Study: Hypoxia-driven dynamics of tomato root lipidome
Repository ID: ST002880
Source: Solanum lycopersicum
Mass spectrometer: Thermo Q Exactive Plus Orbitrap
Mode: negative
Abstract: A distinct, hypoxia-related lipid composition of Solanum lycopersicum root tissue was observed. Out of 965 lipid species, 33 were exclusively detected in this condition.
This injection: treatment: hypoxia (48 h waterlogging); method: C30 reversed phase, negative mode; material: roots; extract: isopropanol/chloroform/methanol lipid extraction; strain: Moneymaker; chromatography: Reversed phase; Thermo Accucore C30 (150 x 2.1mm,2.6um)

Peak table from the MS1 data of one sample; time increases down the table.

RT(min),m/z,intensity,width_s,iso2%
24.43,161.893,6.9e4,24,-
24.43,290.866,6.9e4,23,-
24.43,287.866,6.7e4,21,-
24.43,210.916,6.4e4,23,-
24.43,158.892,5.9e4,8,-
24.43,288.865,5.8e4,13,-
24.43,340.860,5.7e4,21,-
24.43,189.888,5.7e4,13,-
24.43,294.951,5.6e4,8,-
24.43,176.912,5.2e4,25,-
24.43,173.925,5.2e4,25,-
24.46,219.878,2.4e5,23,-
24.46,916.702,1.9e5,10,18
24.46,159.893,9.3e4,25,-
24.46,739.666,5.4e4,6,-
24.48,663.573,7.7e4,10,-
24.51,134.893,3.6e5,21,-
24.51,112.945,1.8e5,10,-
24.51,136.890,1.1e5,21,-
24.51,212.849,1.0e5,19,-
24.51,210.848,8.2e4,19,-
24.51,209.849,7.9e4,18,-
24.51,206.850,7.2e4,19,-
24.51,101.923,5.8e4,24,-
24.51,124.990,5.7e4,25,-
24.54,112.998,8.5e4,20,-
24.54,341.240,5.8e4,26,-
24.54,208.848,5.5e4,19,-
24.56,415.224,2.3e5,25,-
24.59,383.259,5.2e5,24,4
24.59,112.980,2.1e5,29,-
24.59,112.946,1.6e5,13,-
24.59,127.039,9.2e4,10,-
24.59,158.892,6.0e4,10,-
24.62,156.980,4.5e5,26,-
24.62,145.049,4.4e5,346,-
24.62,101.932,2.2e5,24,-
24.62,551.199,2.0e5,10,-
24.62,768.673,1.9e5,8,-
24.62,437.206,1.7e5,13,-
24.62,131.914,1.0e5,24,-
24.62,836.660,9.0e4,6,-
24.62,118.935,8.4e4,25,-
24.62,882.650,8.1e4,6,-
24.62,926.686,7.4e4,7,-
24.62,134.921,7.3e4,24,-
24.62,433.369,6.2e4,24,-
24.62,236.930,6.2e4,16,-
24.65,226.978,4.3e5,10,-
24.65,597.189,1.7e5,11,-
24.65,726.662,1.5e5,7,-
24.65,248.960,1.2e5,11,-
24.65,407.169,1.1e5,23,-
24.65,237.080,7.3e4,191,-
24.65,158.982,5.6e4,23,-
24.65,159.039,5.5e4,24,-
24.67,113.023,2.1e5,12,-
24.67,997.749,1.3e5,8,-
24.67,127.039,8.6e4,6,-
24.67,845.652,7.1e4,5,-
24.70,112.998,7.3e4,12,-
24.73,158.977,8.0e4,4,-
24.75,738.662,3.3e5,7,17
24.76,127.039,8.7e4,9,-
24.80,146.922,3.3e5,235,-
24.81,222.030,5.5e4,189,-
24.84,828.649,3.4e5,8,15
24.86,156.980,4.1e5,22,-
24.86,113.925,3.0e5,22,-
24.86,597.189,2.9e5,16,-
24.86,130.928,1.3e5,19,-
24.86,148.938,7.9e4,183,-
24.86,236.930,7.1e4,20,-
24.86,206.883,5.8e4,19,-
24.86,100.945,5.5e4,18,-
24.86,102.932,5.2e4,25,-
24.86,128.927,5.1e4,20,-
24.89,551.199,3.1e5,16,-
24.89,942.717,3.0e5,10,21
24.89,159.978,2.5e5,22,-
24.89,112.945,2.3e5,19,-
24.89,437.206,2.0e5,19,-
24.89,644.181,7.5e4,18,-
24.89,583.136,7.3e4,15,-
24.92,160.973,2.3e5,22,-
24.92,142.928,1.9e5,19,-
24.92,180.972,1.3e5,16,-
24.92,613.557,1.3e5,11,-
24.92,192.890,6.2e4,19,-
24.92,158.892,6.2e4,13,-
24.92,257.908,5.5e4,15,-
24.92,483.196,5.1e4,16,-
24.94,219.878,2.6e5,19,-
24.94,162.892,2.0e5,19,-
24.94,224.880,1.8e5,19,-
24.94,160.917,1.4e5,21,-
24.94,290.866,1.3e5,13,-
24.94,184.889,1.1e5,18,-
24.94,200.858,9.1e4,18,-
24.94,287.866,8.5e4,15,-
